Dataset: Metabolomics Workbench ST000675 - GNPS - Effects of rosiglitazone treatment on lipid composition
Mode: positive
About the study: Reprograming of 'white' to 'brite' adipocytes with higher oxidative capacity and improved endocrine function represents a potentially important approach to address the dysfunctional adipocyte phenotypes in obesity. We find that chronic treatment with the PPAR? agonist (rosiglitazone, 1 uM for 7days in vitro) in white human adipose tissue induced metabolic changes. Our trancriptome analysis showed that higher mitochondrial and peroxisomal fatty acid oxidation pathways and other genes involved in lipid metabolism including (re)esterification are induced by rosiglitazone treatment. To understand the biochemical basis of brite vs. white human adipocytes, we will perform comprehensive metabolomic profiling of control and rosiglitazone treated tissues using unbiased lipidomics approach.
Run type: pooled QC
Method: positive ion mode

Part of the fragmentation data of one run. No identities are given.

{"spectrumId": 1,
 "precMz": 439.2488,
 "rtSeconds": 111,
 "peakList": [[101.0236, 3], [107.0859, 3], [111.0459, 5], [133.0687, 7], [133.1022, 5], [135.0794, 14], [157.1016, 4], [159.1234, 3], [161.1353, 2], [207.0977, 6], [263.1312, 8], [319.1931, 98], [320.1994, 12], [327.2939, 3], [379.2144, 28], [439.2489, 100]]}

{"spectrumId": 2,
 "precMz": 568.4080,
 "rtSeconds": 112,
 "peakList": [[104.1081, 2], [184.0722, 14], [492.3423, 8], [510.3550, 100], [568.4078, 12]]}

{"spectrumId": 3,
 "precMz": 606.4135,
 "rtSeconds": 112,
 "peakList": [[79.0567, 4], [89.0640, 9], [184.0719, 2], [217.1125, 2], [239.1416, 11], [309.2761, 72], [325.2022, 15], [326.2180, 31], [532.3343, 19], [546.2535, 17], [548.3098, 40], [561.2744, 15], [589.3808, 71], [589.4065, 8], [597.8773, 16], [597.9036, 96], [606.4067, 100]]}

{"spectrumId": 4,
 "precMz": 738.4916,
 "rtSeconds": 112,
 "peakList": [[89.0678, 3], [133.0884, 6], [199.1007, 5], [283.1746, 3], [309.2771, 44], [327.1931, 1], [415.3404, 8], [532.3284, 3], [721.4675, 11], [729.9724, 23], [729.9965, 11], [738.4907, 100]]}

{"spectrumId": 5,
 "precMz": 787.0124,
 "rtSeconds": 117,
 "peakList": [[104.1115, 3], [473.2636, 28], [510.3508, 3], [532.3386, 100], [533.3522, 2], [787.0054, 27]]}

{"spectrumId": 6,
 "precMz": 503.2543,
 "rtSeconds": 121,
 "peakList": [[119.0870, 2], [171.1194, 4], [227.0394, 2], [313.1162, 25], [369.1746, 9], [447.1946, 58], [503.2605, 100]]}

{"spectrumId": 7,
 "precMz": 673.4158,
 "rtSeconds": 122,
 "peakList": [[133.0859, 6], [143.1187, 11], [143.1531, 100], [184.1494, 6], [309.2784, 35], [310.2838, 10], [531.2747, 5], [613.3301, 10], [664.4266, 24], [673.4159, 45]]}

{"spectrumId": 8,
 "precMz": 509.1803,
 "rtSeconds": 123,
 "peakList": [[88.1160, 1], [141.0691, 1], [143.0879, 3], [147.1180, 4], [205.0346, 2], [223.0540, 14], [241.0725, 1], [271.2141, 1], [279.1226, 2], [321.0305, 11], [335.1806, 4], [379.0730, 2], [380.0905, 4], [397.0594, 4], [435.1501, 3], [435.1743, 1], [436.1555, 8], [453.1081, 4], [453.1269, 19], [464.1430, 3], [492.2302, 13], [509.1858, 100]]}

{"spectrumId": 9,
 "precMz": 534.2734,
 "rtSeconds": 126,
 "peakList": [[223.0545, 3], [244.9986, 5], [321.0287, 6], [335.1774, 4], [377.0922, 17], [433.1544, 100], [478.2113, 5], [489.2106, 7], [534.2740, 51]]}

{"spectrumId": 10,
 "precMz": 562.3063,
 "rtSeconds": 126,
 "peakList": [[74.0994, 15], [119.0872, 3], [309.2714, 5], [433.1481, 5], [531.2812, 15], [562.3055, 100]]}

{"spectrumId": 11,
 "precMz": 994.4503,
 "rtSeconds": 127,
 "peakList": [[335.1700, 2], [377.0929, 21], [433.1525, 67], [489.2165, 100], [506.2419, 42], [865.3000, 41], [921.3693, 10], [977.4196, 10], [994.4465, 49]]}

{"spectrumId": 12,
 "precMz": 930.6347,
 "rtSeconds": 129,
 "peakList": [[287.1408, 2], [309.2770, 16], [357.2742, 2], [399.3124, 2], [531.2547, 2], [553.2558, 2], [719.4725, 4], [825.5823, 5], [913.6086, 71], [930.6361, 100]]}

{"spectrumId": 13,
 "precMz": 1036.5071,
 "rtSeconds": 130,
 "peakList": [[397.2036, 4], [531.2706, 100], [548.2876, 40], [548.3126, 22], [1036.4984, 89]]}

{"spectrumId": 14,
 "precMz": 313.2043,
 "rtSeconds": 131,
 "peakList": [[91.0554, 58], [149.0229, 69], [205.0835, 14], [205.0953, 4], [295.1951, 100]]}

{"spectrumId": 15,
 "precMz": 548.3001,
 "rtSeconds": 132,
 "peakList": [[119.0863, 29], [133.0655, 8], [243.0988, 3], [263.1255, 10], [307.1154, 5], [397.1994, 11], [411.1819, 5], [531.2680, 100], [548.2950, 21]]}

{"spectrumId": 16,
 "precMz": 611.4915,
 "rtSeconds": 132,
 "peakList": [[295.1940, 100], [296.1878, 5], [313.1938, 3], [355.0325, 2], [355.2245, 10], [355.2376, 2], [551.4308, 65], [553.2468, 4], [553.2795, 3], [611.4915, 7]]}

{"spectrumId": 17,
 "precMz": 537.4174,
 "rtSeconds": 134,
 "peakList": [[59.0617, 8], [117.0683, 11], [123.0973, 17], [147.0659, 3], [280.2344, 13], [281.0629, 41], [282.0469, 13], [282.0590, 13], [400.0318, 16], [419.1197, 5], [475.3170, 23], [477.1586, 73], [477.2097, 6], [477.2902, 16], [504.0983, 37], [520.2523, 6], [537.4100, 100]]}

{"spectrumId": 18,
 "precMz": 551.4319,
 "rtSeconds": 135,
 "peakList": [[119.0858, 33], [120.0894, 13], [133.0631, 3], [237.1649, 12], [238.1728, 14], [279.1245, 6], [295.1024, 4], [295.1956, 58], [309.1334, 9], [310.1316, 4], [399.2166, 6], [400.2178, 3], [413.1826, 4], [414.2004, 5], [429.1899, 3], [491.1607, 4], [491.2265, 6], [491.2795, 4], [507.2544, 5], [533.2827, 3], [534.2892, 100], [551.4317, 37]]}

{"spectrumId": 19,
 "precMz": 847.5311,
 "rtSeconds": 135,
 "peakList": [[785.3990, 4], [787.2117, 4], [787.4968, 4], [801.4043, 1], [829.5234, 5], [847.5312, 100]]}

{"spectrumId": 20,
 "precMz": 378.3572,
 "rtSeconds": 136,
 "peakList": [[88.1141, 5], [100.1140, 8], [151.1023, 3], [175.0843, 4], [193.0548, 3], [193.1077, 3], [198.0878, 3], [256.9638, 5], [257.9721, 24], [277.1454, 6], [279.0900, 9], [295.1593, 11], [295.2151, 13], [296.1919, 5], [297.0202, 8], [336.2278, 3], [360.2365, 12], [361.1023, 3], [361.1948, 4], [361.2297, 4], [361.3035, 6], [378.3544, 100]]}

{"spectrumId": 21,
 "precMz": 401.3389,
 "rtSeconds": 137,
 "peakList": [[59.0620, 4], [88.1131, 4], [109.0607, 1], [120.0921, 2], [213.1622, 8], [247.0489, 2], [255.2022, 4], [271.1548, 9], [311.2977, 2], [318.1384, 7], [341.0891, 34], [352.3006, 10], [353.1515, 5], [366.3080, 5], [383.3117, 11], [383.3302, 3], [401.3441, 100]]}

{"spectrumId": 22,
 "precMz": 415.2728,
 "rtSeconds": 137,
 "peakList": [[88.1148, 2], [102.1307, 3], [119.0847, 33], [133.0561, 2], [135.0858, 5], [232.9539, 3], [251.0514, 3], [281.1306, 5], [295.1932, 100], [313.2068, 8], [355.2070, 2], [355.2157, 8], [355.2284, 6], [355.2539, 4], [415.2666, 3]]}

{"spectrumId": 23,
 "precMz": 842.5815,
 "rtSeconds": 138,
 "peakList": [[119.0842, 4], [309.2829, 31], [312.3544, 2], [411.1868, 10], [553.2677, 3], [554.2491, 24], [825.5621, 100], [842.5695, 50], [842.5894, 69]]}

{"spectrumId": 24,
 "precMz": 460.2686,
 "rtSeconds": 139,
 "peakList": [[119.0870, 31], [135.0814, 8], [281.1359, 10], [281.1568, 8], [415.2155, 62], [460.2713, 100]]}

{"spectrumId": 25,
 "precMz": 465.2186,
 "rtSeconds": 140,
 "peakList": [[119.0837, 5], [143.0869, 5], [197.0779, 11], [219.1201, 4], [220.1245, 40], [222.1421, 6], [223.1512, 14], [225.0662, 7], [235.1458, 98], [237.1560, 8], [237.1700, 3], [281.1097, 12], [331.1438, 100], [361.2021, 15]]}

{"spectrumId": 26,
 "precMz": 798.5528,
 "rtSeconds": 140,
 "peakList": [[133.0770, 3], [221.1335, 6], [283.2689, 5], [309.2748, 18], [678.3713, 3], [738.3307, 11], [763.5099, 13], [763.5217, 8], [780.5077, 11], [781.5215, 100], [798.5488, 86]]}

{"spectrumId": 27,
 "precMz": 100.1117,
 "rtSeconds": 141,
 "peakList": [[53.0411, 10], [55.0584, 100], [59.0647, 7], [83.0879, 64], [100.1140, 93]]}

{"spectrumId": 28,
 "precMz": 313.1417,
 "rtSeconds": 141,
 "peakList": [[91.0562, 85], [149.0230, 100], [205.0873, 5], [313.1442, 65]]}

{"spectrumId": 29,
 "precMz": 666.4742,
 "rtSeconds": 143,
 "peakList": [[111.0440, 2], [309.2800, 20], [481.3859, 3], [621.3030, 4], [631.4398, 68], [649.3024, 12], [649.3258, 10], [649.4607, 5], [666.4759, 100]]}

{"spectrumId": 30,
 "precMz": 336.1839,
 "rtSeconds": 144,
 "peakList": [[336.1248, 37], [336.1860, 100], [336.2111, 31]]}
